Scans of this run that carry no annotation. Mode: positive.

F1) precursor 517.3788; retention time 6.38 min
[158.963]=94 / [181.123]=98 / [217.110]=98 / [226.950]=100 / [267.035]=71 / [280.197]=83 / [284.968]=96 / [287.284]=85 / [307.064]=98 / [315.994]=83
[345.393]=88 / [377.716]=75 / [385.171]=79 / [503.730]=94

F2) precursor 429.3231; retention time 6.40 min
[95.082]=69 / [105.074]=78 / [133.063]=75 / [145.017]=78 / [231.985]=68 / [247.077]=68 / [248.107]=72 / [250.117]=63 / [280.960]=74 / [314.863]=71
[317.741]=66 / [331.173]=72 / [340.687]=71 / [398.440]=100

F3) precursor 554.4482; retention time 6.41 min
[102.101]=27 / [115.039]=38 / [123.119]=27 / [133.061]=29 / [158.968]=32 / [181.054]=30 / [283.265]=44 / [284.267]=41 / [301.296]=29 / [312.202]=27
[340.319]=100 / [342.239]=28 / [444.664]=26 / [551.422]=26

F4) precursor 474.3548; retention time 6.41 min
[121.011]=82 / [193.984]=72 / [199.101]=100 / [227.886]=84 / [281.087]=75 / [311.847]=72 / [320.671]=72 / [328.145]=72 / [331.314]=75 / [335.020]=95
[351.115]=77 / [382.415]=81 / [439.262]=79 / [456.315]=82

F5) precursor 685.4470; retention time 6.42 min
[108.055]=63 / [189.969]=66 / [227.199]=73 / [287.149]=61 / [318.660]=61 / [349.184]=100 / [350.189]=64 / [386.881]=67 / [488.868]=69 / [504.830]=66
[527.601]=84 / [643.604]=67 / [670.035]=64 / [683.648]=78

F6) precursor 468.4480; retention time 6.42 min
[102.091]=9 / [156.865]=8 / [283.984]=9 / [310.313]=8 / [311.294]=66 / [312.299]=13 / [314.312]=8 / [328.323]=8 / [335.264]=8 / [368.350]=100
[369.353]=25 / [420.027]=9 / [423.239]=8 / [466.408]=8

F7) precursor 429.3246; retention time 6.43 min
[88.067]=89 / [120.093]=94 / [170.095]=70 / [219.941]=100 / [238.963]=98 / [243.178]=85 / [245.138]=70 / [246.873]=74 / [259.120]=94 / [298.191]=81
[359.774]=96 / [408.265]=77 / [408.852]=74 / [409.770]=94

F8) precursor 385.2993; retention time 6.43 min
[160.987]=80 / [167.051]=85 / [200.099]=85 / [200.863]=93 / [205.019]=89 / [210.129]=65 / [221.144]=69 / [242.973]=78 / [251.053]=100 / [271.090]=85
[320.361]=80 / [326.287]=69 / [338.178]=71 / [347.858]=75

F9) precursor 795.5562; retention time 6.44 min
[120.078]=13 / [135.017]=15 / [206.135]=13 / [216.920]=15 / [288.919]=15 / [311.812]=14 / [460.892]=14 / [529.926]=13 / [546.683]=13 / [608.627]=15
[675.171]=15 / [772.386]=17 / [793.512]=19 / [795.549]=100

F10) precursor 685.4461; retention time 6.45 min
[101.063]=98 / [147.115]=76 / [148.033]=100 / [184.879]=71 / [276.081]=72 / [287.837]=98 / [401.177]=83 / [402.234]=71 / [527.715]=74 / [534.356]=95
[551.080]=72 / [611.192]=72 / [620.780]=76 / [674.395]=90

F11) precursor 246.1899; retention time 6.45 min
[142.956]=4 / [146.095]=5 / [147.066]=4 / [174.129]=5 / [189.113]=7 / [200.104]=5 / [203.130]=5 / [214.119]=7 / [215.130]=11 / [216.140]=15
[217.137]=6 / [230.153]=100 / [231.158]=39 / [232.165]=7

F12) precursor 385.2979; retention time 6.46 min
[146.088]=100 / [183.030]=67 / [190.996]=56 / [195.976]=86 / [215.176]=73 / [246.185]=67 / [251.068]=72 / [258.845]=88 / [275.109]=78 / [277.163]=58
[309.204]=67 / [340.209]=80 / [368.344]=66 / [370.230]=72

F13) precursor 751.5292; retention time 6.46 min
[95.072]=55 / [107.972]=77 / [132.989]=73 / [187.115]=70 / [309.223]=58 / [331.742]=56 / [380.106]=56 / [389.331]=68 / [437.316]=59 / [495.247]=61
[552.291]=75 / [685.446]=72 / [709.371]=62 / [710.356]=100

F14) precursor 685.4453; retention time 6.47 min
[133.088]=8 / [267.182]=8 / [291.921]=7 / [309.195]=8 / [328.945]=8 / [388.158]=9 / [429.366]=8 / [430.125]=7 / [441.200]=7 / [484.788]=7
[667.436]=8 / [676.485]=10 / [683.430]=7 / [685.438]=100

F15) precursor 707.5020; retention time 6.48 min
[276.094]=3 / [288.882]=3 / [348.114]=4 / [358.891]=4 / [495.292]=4 / [526.271]=3 / [560.610]=3 / [598.335]=5 / [599.406]=4 / [602.930]=4
[639.118]=4 / [704.220]=3 / [704.305]=3 / [707.492]=100

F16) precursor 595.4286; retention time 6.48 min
[80.015]=15 / [100.115]=13 / [139.097]=14 / [224.140]=15 / [225.259]=17 / [261.876]=14 / [266.967]=14 / [302.326]=17 / [309.204]=100 / [310.205]=37
[395.173]=17 / [421.116]=16 / [448.205]=14 / [453.780]=13

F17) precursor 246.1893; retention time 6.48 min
[61.940]=28 / [83.119]=34 / [130.065]=22 / [130.988]=32 / [131.061]=37 / [171.035]=25 / [174.126]=25 / [201.057]=33 / [214.124]=26 / [216.133]=43
[221.105]=24 / [230.154]=100 / [231.162]=65 / [232.160]=35

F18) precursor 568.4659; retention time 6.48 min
[102.089]=6 / [110.958]=5 / [114.967]=5 / [123.115]=25 / [128.105]=9 / [311.218]=5 / [311.294]=52 / [312.295]=21 / [328.321]=8 / [367.676]=6
[368.351]=100 / [369.354]=18 / [370.358]=10 / [394.367]=11

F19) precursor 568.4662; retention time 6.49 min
[102.093]=26 / [123.119]=23 / [129.105]=5 / [179.912]=6 / [284.187]=5 / [311.295]=100 / [312.297]=18 / [313.301]=10 / [326.301]=5 / [329.964]=5
[368.351]=72 / [369.351]=26 / [371.154]=5 / [394.370]=5

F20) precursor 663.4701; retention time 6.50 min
[327.079]=10 / [363.171]=5 / [383.140]=16 / [384.147]=8 / [439.202]=29 / [440.204]=8 / [495.266]=39 / [496.268]=17 / [497.273]=5 / [551.321]=21
[552.324]=5 / [607.379]=11 / [608.391]=5 / [663.461]=100

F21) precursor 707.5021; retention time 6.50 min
[166.164]=11 / [237.102]=10 / [281.909]=11 / [284.169]=9 / [337.776]=11 / [351.856]=9 / [459.197]=9 / [481.949]=9 / [488.564]=10 / [495.271]=11
[564.831]=9 / [607.424]=10 / [653.508]=9 / [707.492]=100

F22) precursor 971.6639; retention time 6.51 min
[226.951]=27 / [259.031]=28 / [305.135]=28 / [310.197]=39 / [366.148]=25 / [378.281]=26 / [407.344]=31 / [408.876]=24 / [579.801]=28 / [685.427]=100
[686.439]=89 / [687.402]=25 / [824.616]=25 / [969.676]=27

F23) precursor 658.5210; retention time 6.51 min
[133.083]=38 / [177.112]=38 / [251.062]=37 / [265.162]=51 / [321.245]=38 / [340.077]=38 / [347.962]=39 / [375.322]=37 / [383.141]=56 / [460.281]=45
[495.263]=100 / [551.316]=65 / [646.414]=40 / [656.396]=40

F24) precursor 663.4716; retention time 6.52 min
[147.116]=4 / [251.048]=5 / [327.076]=11 / [383.140]=24 / [384.141]=10 / [439.200]=25 / [440.207]=12 / [495.264]=30 / [496.265]=10 / [497.273]=4
[551.324]=16 / [552.327]=6 / [608.406]=5 / [663.462]=100

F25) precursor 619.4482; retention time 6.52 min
[168.063]=75 / [222.911]=56 / [258.086]=69 / [309.194]=68 / [317.953]=57 / [326.855]=79 / [389.170]=63 / [415.507]=85 / [433.027]=56 / [437.236]=100
[484.171]=56 / [595.820]=57 / [611.397]=75 / [611.896]=76

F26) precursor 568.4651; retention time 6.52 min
[102.091]=36 / [103.092]=19 / [123.117]=18 / [136.083]=18 / [163.090]=19 / [265.214]=17 / [307.200]=17 / [311.294]=100 / [312.297]=19 / [330.138]=25
[368.354]=89 / [369.361]=32 / [565.359]=17 / [568.470]=20

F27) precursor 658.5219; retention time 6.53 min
[133.083]=23 / [163.118]=22 / [198.904]=22 / [201.068]=29 / [345.338]=29 / [383.138]=80 / [398.245]=23 / [439.198]=70 / [485.060]=25 / [495.262]=100
[551.326]=28 / [582.708]=23 / [588.271]=24 / [607.406]=38

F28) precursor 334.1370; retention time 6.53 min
[128.060]=21 / [138.122]=21 / [139.988]=19 / [143.018]=19 / [159.051]=25 / [188.108]=20 / [206.109]=19 / [216.144]=22 / [224.080]=22 / [239.105]=19
[257.080]=25 / [260.050]=20 / [266.131]=100 / [281.151]=33

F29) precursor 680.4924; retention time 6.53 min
[281.214]=54 / [311.794]=51 / [331.191]=47 / [363.210]=58 / [420.798]=46 / [439.206]=95 / [495.265]=100 / [496.259]=61 / [551.329]=46 / [607.392]=70
[608.403]=63 / [635.390]=49 / [663.450]=51 / [677.448]=68

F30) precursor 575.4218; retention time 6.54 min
[120.062]=3 / [185.887]=3 / [224.981]=3 / [235.050]=3 / [289.945]=3 / [361.739]=3 / [368.898]=3 / [393.209]=3 / [412.801]=3 / [450.212]=3
[480.119]=3 / [483.330]=3 / [551.388]=4 / [575.414]=100

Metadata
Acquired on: maXis
Sample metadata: dose: 10 µM; run type: standard; extract: methanol
Project: NIH Pharmacologically Active Library
